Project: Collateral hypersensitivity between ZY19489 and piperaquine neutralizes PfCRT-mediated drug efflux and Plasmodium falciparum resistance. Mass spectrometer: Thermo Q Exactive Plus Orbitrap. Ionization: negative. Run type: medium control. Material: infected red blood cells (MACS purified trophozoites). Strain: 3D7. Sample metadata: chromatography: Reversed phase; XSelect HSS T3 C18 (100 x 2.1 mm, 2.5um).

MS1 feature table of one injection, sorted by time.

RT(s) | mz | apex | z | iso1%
1261 | 362.272 | 6.2e4 | - | -
1261 | 446.342 | 5.9e4 | - | -
1261 | 417.254 | 5.5e4 | - | -
1262 | 305.213 | 1.0e5 | - | -
1262 | 430.311 | 8.3e4 | - | -
1262 | 389.260 | 4.5e5 | 1 | 21
1262 | 517.441 | 3.8e5 | 1 | 29
1262 | 745.506 | 1.5e5 | - | -
1262 | 516.445 | 9.8e4 | - | -
1262 | 551.411 | 7.1e4 | - | -
1262 | 613.519 | 6.9e4 | - | -
1262 | 492.383 | 6.4e4 | - | -
1262 | 550.461 | 6.2e4 | - | -
1263 | 712.495 | 1.9e5 | - | -
1263 | 454.356 | 1.7e5 | 1 | 25
1263 | 269.213 | 1.4e5 | - | -
1263 | 377.283 | 1.2e5 | - | -
1263 | 326.271 | 1.1e5 | - | -
1263 | 323.191 | 1.0e5 | - | -
1263 | 736.495 | 8.1e4 | - | -
1263 | 528.476 | 7.8e4 | - | -
1263 | 257.213 | 7.6e4 | - | -
1263 | 420.302 | 7.1e4 | - | -
1263 | 488.328 | 6.4e4 | - | -
1263 | 430.283 | 6.4e4 | - | -
1263 | 410.257 | 5.7e4 | - | -
1263 | 528.359 | 5.6e4 | - | -
1264 | 376.324 | 1.6e5 | 1 | 30
1264 | 417.291 | 1.0e5 | - | -
1264 | 437.281 | 6.2e4 | - | -
1264 | 429.371 | 1.7e5 | 1 | 26
1264 | 429.291 | 9.7e4 | - | -
1264 | 330.222 | 9.6e4 | - | -
1265 | 296.224 | 5.2e5 | 1 | 18
1265 | 376.264 | 4.0e5 | 1 | 20
1265 | 365.248 | 2.7e5 | 1 | 21
1265 | 459.338 | 2.2e5 | 1 | 26
1265 | 262.182 | 8.2e4 | - | -
1265 | 393.255 | 7.2e4 | - | -
1265 | 385.228 | 7.1e4 | - | -
1265 | 483.382 | 4.9e5 | 1 | 26
1265 | 299.235 | 2.6e5 | 1 | 17
1265 | 276.198 | 7.2e4 | - | -
1265 | 290.214 | 7.0e4 | - | -
1266 | 499.377 | 1.7e5 | 1 | 27
1266 | 475.333 | 1.5e5 | 1 | 25
1266 | 417.299 | 6.9e4 | - | -
1266 | 391.335 | 6.5e4 | - | -
1267 | 270.209 | 4.5e5 | 1 | 16
1267 | 413.340 | 3.0e5 | 1 | 26
1267 | 387.244 | 1.6e5 | 1 | 19
1267 | 433.322 | 1.0e5 | - | -
1267 | 461.325 | 7.8e4 | - | -
1267 | 297.256 | 7.5e4 | - | -
1267 | 416.303 | 6.9e4 | - | -
1267 | 392.259 | 6.0e4 | - | -
1268 | 343.298 | 2.8e5 | 1 | 22
1268 | 421.286 | 1.0e5 | - | -
1268 | 344.282 | 9.4e4 | - | -
1268 | 386.272 | 7.8e4 | - | -
1268 | 402.288 | 5.5e4 | - | -
1268 | 355.298 | 3.5e5 | 1 | 22
1268 | 335.191 | 9.2e4 | - | -
1268 | 376.272 | 8.5e4 | - | -
1268 | 414.336 | 6.2e4 | - | -
1270 | 399.361 | 3.6e5 | 1 | 27
1270 | 418.371 | 1.0e5 | 1 | 35
1270 | 487.358 | 6.4e4 | - | -
1270 | 431.343 | 4.9e5 | 1 | 26
1270 | 526.461 | 3.7e5 | 1 | 33
1270 | 457.403 | 3.7e5 | 1 | 29
1270 | 425.340 | 2.7e5 | 1 | 28
1270 | 271.229 | 1.2e5 | - | -
1270 | 461.379 | 8.5e4 | - | -
1270 | 472.333 | 6.7e4 | - | -
1270 | 465.408 | 6.4e4 | - | -
1271 | 320.201 | 1.6e5 | - | -
1271 | 502.416 | 1.1e5 | - | -
1271 | 330.230 | 1.1e5 | - | -
1271 | 496.377 | 6.3e4 | - | -
1271 | 401.304 | 5.2e5 | 1 | 24
1271 | 465.335 | 3.3e5 | 1 | 27
1271 | 323.235 | 2.3e5 | 1 | 21
1271 | 359.212 | 1.1e5 | - | -
1271 | 379.257 | 1.0e5 | - | -
1271 | 448.309 | 9.2e4 | - | -
1271 | 511.450 | 8.4e4 | - | -
1271 | 510.418 | 7.5e4 | - | -
1272 | 377.259 | 3.4e5 | - | -
1272 | 476.365 | 1.0e5 | - | -
1272 | 428.259 | 8.0e4 | - | -
1272 | 552.476 | 5.5e4 | - | -
1273 | 447.338 | 2.9e5 | 1 | 26
1273 | 452.304 | 8.7e4 | - | -
1273 | 500.409 | 7.4e4 | - | -
1273 | 469.439 | 5.7e4 | - | -
1273 | 345.258 | 2.2e5 | - | -
1273 | 457.367 | 1.6e5 | 1 | 27
1273 | 380.282 | 1.5e5 | 1 | 23
1273 | 519.401 | 7.3e4 | - | -
1273 | 387.325 | 7.3e4 | - | -
1273 | 367.218 | 6.5e4 | - | -
1274 | 474.398 | 1.6e5 | - | -
1274 | 389.266 | 1.2e5 | 1 | 25
1274 | 509.364 | 1.1e5 | 1 | 29
1274 | 443.351 | 1.1e5 | 1 | 24
1274 | 435.325 | 7.7e4 | - | -
1274 | 593.529 | 6.9e4 | - | -
1274 | 424.309 | 6.7e4 | - | -
1274 | 339.303 | 6.3e4 | - | -
1275 | 425.304 | 5.7e5 | 1 | 26
1275 | 317.252 | 4.8e5 | 1 | 18
1275 | 365.283 | 3.0e5 | 1 | 23
1275 | 378.249 | 2.7e5 | - | -
1275 | 334.242 | 2.1e5 | - | -
1275 | 377.253 | 1.3e5 | - | -
1275 | 351.222 | 8.7e4 | - | -
1275 | 471.418 | 6.7e4 | - | -
1275 | 487.377 | 6.4e4 | - | -
1276 | 361.259 | 1.2e5 | - | -
1276 | 316.255 | 1.2e5 | - | -
1276 | 446.325 | 8.6e4 | - | -
1276 | 360.263 | 5.7e4 | - | -
1276 | 453.335 | 3.3e5 | 1 | 28
1276 | 467.387 | 1.2e5 | - | -
1276 | 384.277 | 1.0e5 | - | -
1277 | 369.278 | 5.8e5 | 1 | 22
1277 | 429.299 | 3.9e5 | 1 | 23
1277 | 405.254 | 2.4e5 | - | -
1277 | 430.330 | 1.9e5 | 1 | 18
1277 | 337.238 | 1.2e5 | - | -
1277 | 463.333 | 1.0e5 | - | -
1277 | 361.251 | 1.0e5 | - | -
1277 | 375.280 | 9.7e4 | - | -
1277 | 407.251 | 7.4e4 | - | -
1277 | 460.333 | 6.8e4 | - | -
1277 | 297.245 | 5.6e5 | 1 | 20
1277 | 404.307 | 5.2e5 | - | -
1277 | 415.356 | 2.3e5 | 1 | 26
1277 | 444.346 | 1.8e5 | 1 | 19
1277 | 406.304 | 1.6e5 | 1 | 29
1277 | 401.259 | 1.2e5 | - | -
1277 | 368.330 | 1.1e5 | - | -
1277 | 414.335 | 5.8e4 | - | -
1278 | 483.346 | 5.0e5 | 1 | 27
1278 | 485.361 | 2.5e5 | 1 | 30
1278 | 461.317 | 1.8e5 | 1 | 24
1278 | 376.271 | 1.7e5 | 1 | 33
1278 | 457.359 | 1.7e5 | 1 | 38
1278 | 403.319 | 1.1e5 | - | -
1278 | 258.208 | 6.6e4 | - | -
1278 | 415.275 | 5.8e4 | - | -
1279 | 443.387 | 5.7e5 | 1 | 27
1279 | 420.302 | 1.5e5 | - | -
1279 | 477.319 | 7.5e4 | - | -
1279 | 417.222 | 6.7e4 | - | -
1279 | 433.310 | 3.4e5 | 1 | 22
1279 | 489.279 | 1.1e5 | - | -
1280 | 386.293 | 2.8e5 | 1 | 27
1280 | 374.235 | 1.5e5 | 1 | 28
1280 | 375.267 | 1.3e5 | - | -
1280 | 411.244 | 6.0e4 | - | -
1280 | 428.340 | 5.6e4 | - | -
1280 | 493.330 | 3.5e5 | 1 | 26
1280 | 403.298 | 2.8e5 | - | -
1280 | 455.315 | 2.0e5 | 1 | 26
1280 | 469.286 | 1.5e5 | 1 | 26
1280 | 510.429 | 8.9e4 | - | -
1280 | 431.270 | 8.8e4 | - | -
1280 | 474.313 | 5.9e4 | - | -
1281 | 391.276 | 5.8e5 | 1 | 19
1281 | 355.298 | 5.3e5 | 1 | 24
1281 | 424.345 | 2.0e5 | 1 | 25
1282 | 269.213 | 3.1e5 | 1 | 16
1282 | 399.361 | 2.6e5 | 1 | 27
1282 | 416.314 | 2.3e5 | 1 | 23
1282 | 412.393 | 6.4e4 | - | -
1282 | 466.367 | 6.2e4 | - | -
1282 | 674.186 | 4.6e5 | 1 | 42
1282 | 646.191 | 2.8e5 | 1 | 42
1282 | 378.339 | 1.1e5 | - | -
1282 | 441.371 | 1.1e5 | - | -
1282 | 650.142 | 1.0e5 | 1 | 45
1282 | 406.262 | 8.7e4 | - | -
1282 | 632.175 | 7.0e4 | - | -
1283 | 299.260 | 2.9e5 | 1 | 19
1283 | 472.414 | 1.2e5 | 1 | 28
1283 | 511.377 | 1.0e5 | 1 | 24
1283 | 319.229 | 5.9e5 | 1 | 22
1283 | 393.314 | 2.4e5 | 1 | 26
1283 | 433.330 | 1.4e5 | 1 | 20
1283 | 417.325 | 1.4e5 | 1 | 21
1283 | 368.282 | 1.0e5 | - | -
1283 | 313.251 | 5.8e4 | - | -
1284 | 371.329 | 1.3e5 | 1 | 26
1285 | 306.209 | 2.7e5 | 1 | 20
1285 | 578.493 | 7.6e4 | - | -
1285 | 499.341 | 5.9e4 | - | -
1285 | 474.265 | 5.7e4 | - | -
1285 | 361.272 | 6.5e4 | - | -
1286 | 431.314 | 5.1e5 | 1 | 25
1286 | 465.335 | 3.5e5 | 1 | 27
1286 | 417.299 | 7.5e4 | - | -
1286 | 407.270 | 3.8e5 | 1 | 22
1286 | 341.282 | 9.6e4 | - | -
1287 | 467.351 | 5.8e5 | 1 | 29
1287 | 425.304 | 4.1e5 | 1 | 26
1287 | 403.275 | 3.4e5 | - | -
1287 | 334.242 | 1.4e5 | - | -
1287 | 309.256 | 1.3e5 | - | -
1287 | 401.260 | 1.1e5 | - | -
1287 | 378.249 | 1.1e5 | - | -
1287 | 405.272 | 1.0e5 | - | -
1287 | 416.303 | 7.7e4 | - | -
1287 | 513.348 | 6.2e4 | - | -
1287 | 377.253 | 5.9e4 | - | -
1288 | 290.177 | 5.8e5 | 1 | 19
1288 | 337.207 | 2.1e5 | 1 | 18
1288 | 449.353 | 1.1e5 | 1 | 24
1288 | 542.456 | 1.1e5 | 1 | 31
1288 | 518.404 | 9.3e4 | - | -
1288 | 471.336 | 7.5e4 | 1 | 36
1288 | 404.307 | 4.3e5 | - | -
1288 | 407.330 | 3.8e5 | 1 | 25
1288 | 519.401 | 2.2e5 | 1 | 28
1288 | 509.364 | 2.1e5 | 1 | 27
1288 | 495.380 | 1.9e5 | 1 | 21
1288 | 406.304 | 1.3e5 | - | -
1288 | 537.393 | 1.1e5 | 1 | 30
1288 | 374.256 | 9.6e4 | - | -
1288 | 471.346 | 8.7e4 | - | -
1288 | 306.245 | 7.8e4 | - | -
1288 | 363.267 | 6.4e4 | - | -
1288 | 502.388 | 6.1e4 | - | -
1288 | 527.445 | 5.9e4 | - | -
1289 | 474.398 | 3.9e5 | - | -
1289 | 471.382 | 5.6e5 | 1 | 30
1289 | 526.461 | 4.8e5 | 1 | 32
1289 | 290.214 | 1.5e5 | - | -
1289 | 304.229 | 1.1e5 | - | -
1289 | 449.335 | 8.6e4 | 1 | 30
1290 | 445.322 | 3.1e5 | - | -
1290 | 415.356 | 2.3e5 | 1 | 28
1290 | 412.320 | 8.5e4 | - | -
1291 | 339.201 | 4.8e5 | 1 | 21
1291 | 373.264 | 3.3e5 | 1 | 24
1291 | 307.196 | 3.3e5 | 1 | 17
1291 | 447.319 | 7.9e4 | 1 | 37
1291 | 342.266 | 1.4e5 | 1 | 21
1291 | 485.223 | 7.9e4 | - | -
1292 | 495.346 | 2.1e5 | 1 | 29
1292 | 330.267 | 6.7e4 | - | -
1292 | 372.314 | 6.1e4 | - | -
1292 | 507.382 | 6.0e4 | - | -
1292 | 401.340 | 1.9e5 | - | -
1292 | 512.409 | 6.9e4 | - | -
1292 | 477.312 | 6.0e4 | - | -
1293 | 487.264 | 8.2e4 | 1 | 32
1295 | 271.229 | 3.0e5 | 1 | 19
1295 | 528.476 | 2.6e5 | 1 | 33
1295 | 504.432 | 1.1e5 | 1 | 27
1295 | 313.240 | 9.1e4 | - | -
1295 | 485.434 | 8.9e4 | 1 | 36
1296 | 355.298 | 4.6e5 | 1 | 21
1296 | 515.364 | 5.9e4 | 1 | 39
1296 | 349.251 | 5.9e4 | - | -
1297 | 402.307 | 8.8e4 | - | -
1297 | 500.409 | 8.1e4 | 1 | 27
1297 | 552.404 | 5.9e4 | - | -
1297 | 346.242 | 2.7e5 | 1 | 18
1297 | 390.249 | 1.3e5 | - | -
1297 | 611.156 | 1.0e5 | 1 | 44
1297 | 389.253 | 7.0e4 | - | -
1297 | 345.245 | 5.7e4 | - | -
1298 | 468.363 | 1.0e5 | - | -
1298 | 420.278 | 6.5e4 | - | -
1299 | 530.411 | 5.9e4 | - | -
1299 | 759.668 | 5.7e4 | 1 | 46
1299 | 509.395 | 4.4e5 | 1 | 27
1299 | 533.416 | 3.9e5 | 1 | 27
1299 | 568.508 | 3.7e5 | 1 | 34
1299 | 457.358 | 2.2e5 | 1 | 36
1299 | 532.420 | 1.9e5 | - | -
1299 | 554.456 | 1.4e5 | 1 | 34
1299 | 381.233 | 1.1e5 | - | -
1300 | 855.792 | 2.8e5 | 1 | 55
1300 | 485.351 | 2.0e5 | 1 | 29
1300 | 463.369 | 1.5e5 | 1 | 24
1300 | 877.773 | 8.1e4 | 1 | 64
1300 | 416.285 | 7.8e4 | - | -
1300 | 354.266 | 5.3e5 | 1 | 22
1300 | 459.338 | 3.7e5 | 1 | 26
1300 | 286.240 | 2.4e5 | 1 | 19
1300 | 503.425 | 1.2e5 | - | -
1300 | 441.407 | 1.1e5 | 1 | 29
1300 | 516.395 | 6.0e4 | - | -
1301 | 443.387 | 1.2e5 | 1 | 30
1301 | 449.341 | 7.5e4 | - | -
1301 | 625.339 | 6.2e4 | - | -
1301 | 433.358 | 5.3e5 | 1 | 25
1301 | 397.382 | 9.4e4 | - | -
1302 | 492.407 | 2.2e5 | 1 | 34
1302 | 395.366 | 1.4e5 | 1 | 30
1302 | 510.429 | 5.7e4 | - | -
1303 | 373.272 | 1.2e5 | - | -
1303 | 405.314 | 6.3e4 | - | -
1303 | 806.739 | 1.1e5 | 1 | 56
1304 | 481.367 | 1.6e5 | 1 | 36
1304 | 357.314 | 1.6e5 | - | -
1304 | 338.272 | 1.0e5 | - | -
1304 | 457.322 | 6.0e4 | - | -
1304 | 417.335 | 1.1e5 | - | -
1305 | 416.313 | 4.0e5 | 1 | 25
1305 | 424.345 | 3.7e5 | 1 | 29
1305 | 378.339 | 2.1e5 | 1 | 28
1305 | 345.283 | 1.8e5 | 1 | 21
1305 | 466.392 | 9.6e4 | 1 | 28
1305 | 393.291 | 5.7e4 | - | -
1305 | 399.305 | 5.6e4 | - | -
1306 | 337.288 | 4.1e5 | 1 | 22
1306 | 486.393 | 2.7e5 | 1 | 28
1306 | 500.372 | 1.0e5 | 1 | 28
1306 | 792.723 | 9.1e4 | 1 | 54
1306 | 452.340 | 6.5e4 | - | -
1306 | 425.260 | 5.5e4 | - | -
1307 | 474.398 | 4.2e5 | - | -
1307 | 272.224 | 3.1e5 | 1 | 17
1307 | 509.364 | 2.7e5 | 1 | 25
1307 | 495.380 | 2.4e5 | 1 | 24
1307 | 519.401 | 1.4e5 | 1 | 28
1307 | 442.366 | 1.2e5 | 1 | 24
1307 | 449.353 | 1.2e5 | 1 | 25
1307 | 470.398 | 1.0e5 | 1 | 31
1307 | 471.336 | 9.3e4 | 1 | 29
1307 | 317.261 | 7.0e4 | - | -
1307 | 499.341 | 5.9e4 | - | -
1307 | 518.404 | 6.7e4 | - | -
1307 | 827.761 | 5.5e4 | - | -
1309 | 455.424 | 4.4e5 | 1 | 29
1309 | 483.346 | 3.6e5 | 1 | 27
1309 | 517.441 | 8.3e4 | 1 | 36
1309 | 478.392 | 6.6e4 | - | -
1309 | 473.398 | 5.8e4 | - | -
1309 | 459.338 | 3.4e5 | 1 | 28
1309 | 428.315 | 3.3e5 | 1 | 22
1309 | 451.356 | 1.2e5 | 1 | 30
1311 | 304.229 | 1.6e5 | 1 | 21
1311 | 552.440 | 5.8e4 | - | -
1311 | 421.322 | 1.2e5 | - | -
1311 | 447.363 | 9.5e4 | 1 | 27
1312 | 339.303 | 2.1e5 | 1 | 20
1313 | 554.492 | 1.8e5 | 1 | 32
1313 | 297.245 | 1.6e5 | 1 | 20
1313 | 529.343 | 7.4e4 | 1 | 29
1314 | 496.378 | 5.5e4 | - | -
1314 | 596.576 | 1.0e5 | 1 | 43
1314 | 408.314 | 7.8e4 | - | -
1315 | 530.461 | 1.0e5 | - | -
1315 | 365.283 | 8.9e4 | - | -
1316 | 531.457 | 4.0e5 | 1 | 32
1316 | 382.298 | 2.8e5 | 1 | 24
1316 | 351.223 | 1.9e5 | 1 | 17
1316 | 359.293 | 1.0e5 | 1 | 24
1316 | 565.427 | 6.5e4 | 1 | 27
1316 | 551.443 | 5.8e4 | - | -
1316 | 447.325 | 6.4e4 | 1 | 28
1317 | 445.359 | 1.4e5 | 1 | 23
1317 | 346.240 | 1.4e5 | 1 | 23
1318 | 327.256 | 1.9e5 | 1 | 20
1318 | 521.398 | 1.9e5 | 1 | 29
1318 | 343.268 | 1.3e5 | - | -
1318 | 323.272 | 6.7e4 | - | -
1319 | 484.378 | 3.2e5 | 1 | 28
1319 | 460.334 | 8.0e4 | 1 | 24
1319 | 321.212 | 2.1e5 | 1 | 18
1319 | 476.281 | 1.3e5 | 1 | 25
1320 | 455.388 | 5.7e5 | 1 | 28
1320 | 406.346 | 1.4e5 | 1 | 25
1321 | 485.362 | 3.0e5 | 1 | 28
1321 | 433.358 | 1.5e5 | 1 | 26
1321 | 444.346 | 9.7e4 | - | -
1321 | 393.351 | 5.8e4 | - | -
1321 | 461.317 | 1.4e5 | 1 | 23
1321 | 462.349 | 9.4e4 | 1 | 25
1321 | 299.260 | 8.4e4 | - | -
1321 | 590.469 | 7.7e4 | 1 | 38
1322 | 431.342 | 3.4e5 | 1 | 27
1322 | 431.306 | 1.8e5 | 1 | 29
1322 | 514.380 | 9.6e4 | 1 | 35
1322 | 465.348 | 7.4e4 | - | -
1322 | 363.223 | 6.7e4 | - | -
1322 | 509.434 | 5.6e4 | - | -
1322 | 272.156 | 6.0e4 | - | -
1322 | 442.323 | 5.8e4 | - | -
1322 | 449.317 | 5.7e4 | - | -
1323 | 317.213 | 2.3e5 | 1 | 23
1323 | 391.311 | 1.3e5 | 1 | 27
1323 | 427.375 | 8.5e4 | - | -
1323 | 336.256 | 6.2e4 | - | -
1324 | 474.312 | 7.6e4 | - | -
